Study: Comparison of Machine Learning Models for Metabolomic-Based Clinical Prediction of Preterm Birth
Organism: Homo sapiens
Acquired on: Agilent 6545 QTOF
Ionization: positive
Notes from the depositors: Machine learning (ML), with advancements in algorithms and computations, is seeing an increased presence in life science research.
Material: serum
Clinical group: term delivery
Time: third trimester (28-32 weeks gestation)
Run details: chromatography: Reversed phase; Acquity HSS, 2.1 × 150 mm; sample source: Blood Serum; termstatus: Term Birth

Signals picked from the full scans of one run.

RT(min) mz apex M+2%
2.83 193.094 5.9e2 -
2.84 185.078 2.6e3 -
2.84 224.126 1.1e3 -
2.84 219.112 7.7e2 -
2.84 205.094 5.2e2 -
2.85 307.161 1.3e3 -
2.85 299.159 1.2e3 -
2.85 240.083 9.1e2 -
2.85 155.118 5.4e2 -
2.85 321.141 3.3e3 -
2.86 334.172 1.8e3 -
2.86 216.123 7.9e2 -
2.87 218.174 8.8e2 -
2.87 320.157 3.1e3 -
2.87 123.091 8.8e2 -
2.88 158.002 1.2e3 -
2.88 224.089 1.0e3 -
2.88 147.052 1.0e3 -
2.88 221.089 7.0e2 -
2.89 171.062 2.3e3 -
2.89 215.088 2.3e3 -
2.89 81.520 1.1e3 -
2.89 130.065 6.5e2 -
2.90 201.073 2.5e3 -
2.90 122.964 9.0e2 -
2.91 200.071 8.4e2 -
2.92 319.139 1.4e3 -
2.92 260.159 6.9e2 -
2.92 152.107 4.9e2 -
2.92 277.118 4.9e2 -
2.93 247.105 5.8e2 -
2.94 302.146 1.6e3 -
2.94 222.078 1.1e3 -
2.94 342.154 7.4e2 -
2.94 171.582 5.6e2 -
2.94 259.075 6.9e2 -
2.95 209.078 5.7e2 -
2.95 255.083 5.6e2 -
2.95 178.046 5.2e2 -
2.95 283.174 4.8e2 -
2.95 184.097 4.8e2 -
2.95 178.122 4.9e2 -
2.96 555.275 6.6e2 -
2.96 102.091 5.9e2 -
2.97 184.169 2.5e3 -
2.97 219.053 1.2e3 -
2.97 133.051 4.9e2 -
2.97 68.993 2.8e3 -
2.97 279.074 1.9e3 -
2.97 164.068 1.8e3 -
2.98 117.038 2.2e3 -
2.98 87.028 6.7e2 -
2.98 203.138 5.8e2 -
2.98 107.541 5.2e2 -
2.99 181.047 1.3e3 -
2.99 264.613 8.8e2 -
2.99 125.107 7.0e2 -
2.99 138.053 2.3e3 -
2.99 242.100 1.3e3 -
2.99 273.093 1.0e3 -
3.00 220.116 7.2e2 -
3.00 155.068 6.1e2 -
3.00 212.127 5.9e2 -
3.00 379.710 2.1e3 -
3.00 116.070 1.2e3 -
3.01 228.120 8.7e2 -
3.01 337.172 7.4e2 -
3.01 176.068 5.9e2 -
3.02 437.310 1.7e3 -
3.02 180.063 1.4e3 -
3.02 244.128 8.3e2 -
3.02 395.177 7.8e2 -
3.03 231.083 1.6e3 -
3.03 223.057 7.5e2 -
3.03 291.131 6.3e2 -
3.03 289.124 8.9e2 -
3.03 195.063 8.3e2 -
3.03 207.023 4.9e2 -
3.03 252.083 4.8e2 -
3.04 214.143 1.6e3 -
3.04 147.030 1.2e3 -
3.04 305.119 5.1e2 -
3.05 232.154 1.8e3 -
3.05 203.088 1.7e3 -
3.05 173.079 8.5e2 -
3.05 223.106 7.1e2 -
3.05 218.138 1.0e3 -
3.06 231.120 1.6e3 -
3.07 84.959 1.8e3 -
3.07 254.099 5.4e2 -
3.09 257.098 2.5e3 -
3.09 201.073 1.9e3 -
3.09 183.072 1.3e3 -
3.09 238.106 7.8e2 -
3.09 186.956 5.6e2 -
3.09 170.118 1.8e3 -
3.09 192.062 6.0e2 -
3.09 247.128 5.0e2 -
3.10 185.078 2.9e3 -
3.10 181.071 1.7e3 -
3.10 170.081 1.1e3 -
3.10 293.146 6.3e2 -
3.10 239.088 9.2e2 -
3.10 169.096 8.7e2 -
3.10 276.143 6.2e2 -
3.11 229.069 3.5e3 -
3.11 194.117 5.5e2 -
3.12 144.102 8.0e2 -
3.12 235.105 5.5e2 -
3.13 279.131 7.8e2 -
3.13 201.109 8.0e2 -
3.15 253.152 9.7e2 -
3.15 172.133 7.8e2 -
3.15 133.051 6.4e2 -
3.15 251.055 1.7e3 -
3.15 253.052 5.8e2 -
3.16 107.541 1.1e3 -
3.17 219.053 3.3e3 -
3.17 183.063 2.5e3 -
3.17 87.028 8.6e2 -
3.17 263.135 5.4e2 -
3.17 212.092 5.3e2 -
3.17 320.164 7.8e2 -
3.17 282.130 5.5e2 -
3.17 144.080 5.4e2 -
3.17 224.127 5.4e2 -
3.18 224.089 1.5e3 -
3.19 195.110 3.2e3 -
3.19 227.138 1.8e3 -
3.19 242.100 1.3e3 -
3.19 207.023 8.7e2 -
3.20 61.007 1.2e3 -
3.20 193.083 1.1e3 -
3.20 258.205 4.9e2 -
3.21 287.109 1.6e3 -
3.21 100.112 7.0e2 -
3.21 348.187 5.7e2 -
3.21 185.128 1.2e3 -
3.21 146.117 1.1e3 -
3.21 247.114 5.3e2 -
3.22 319.162 3.2e3 -
3.22 126.055 1.5e3 -
3.22 221.089 1.9e3 -
3.22 101.950 1.0e3 -
3.22 108.044 8.2e2 -
3.22 227.052 6.0e2 -
3.24 211.093 2.5e3 -
3.24 168.100 5.3e2 -
3.24 208.094 2.6e3 -
3.24 162.052 5.4e2 -
3.25 115.075 6.1e2 -
3.25 334.172 8.8e2 -
3.26 261.120 2.6e3 -
3.26 143.070 1.3e3 -
3.26 165.052 8.6e2 -
3.26 323.156 2.6e3 -
3.26 283.164 1.3e3 -
3.27 290.146 6.1e2 -
3.27 229.104 2.6e3 -
3.27 276.143 1.9e3 -
3.27 165.111 9.6e2 -
3.27 472.681 8.8e2 -
3.27 140.143 7.8e2 -
3.28 491.654 1.5e3 -
3.28 335.156 1.0e3 -
3.28 164.068 8.1e2 -
3.28 966.338 6.9e2 -
3.28 249.064 6.7e2 -
3.28 140.107 6.0e2 -
3.29 244.128 1.6e3 -
3.29 175.034 8.1e2 -
3.29 357.728 5.4e2 -
3.29 944.356 7.0e2 -
3.30 189.075 9.8e2 -
3.30 332.205 5.2e2 -
3.31 250.104 1.7e3 -
3.32 258.169 3.2e3 -
3.32 209.078 3.0e3 -
3.32 191.092 1.7e3 -
3.32 222.111 8.0e2 -
3.32 213.073 3.4e3 -
3.34 199.057 2.0e3 -
3.34 582.297 9.7e2 -
3.35 197.128 7.7e2 -
3.35 195.074 1.6e3 -
3.35 280.128 7.3e2 -
3.35 254.100 6.2e2 -
3.36 277.116 1.3e3 -
3.36 180.101 7.8e2 -
3.36 293.090 6.1e2 -
3.36 378.198 5.8e2 -
3.36 182.079 1.9e3 -
3.36 145.086 1.0e3 -
3.36 109.064 7.7e2 -
3.36 124.006 5.6e2 -
3.36 124.042 5.4e2 -
3.36 242.069 5.3e2 -
3.36 264.038 4.9e2 -
3.37 247.048 2.4e3 -
3.37 245.099 1.6e3 -
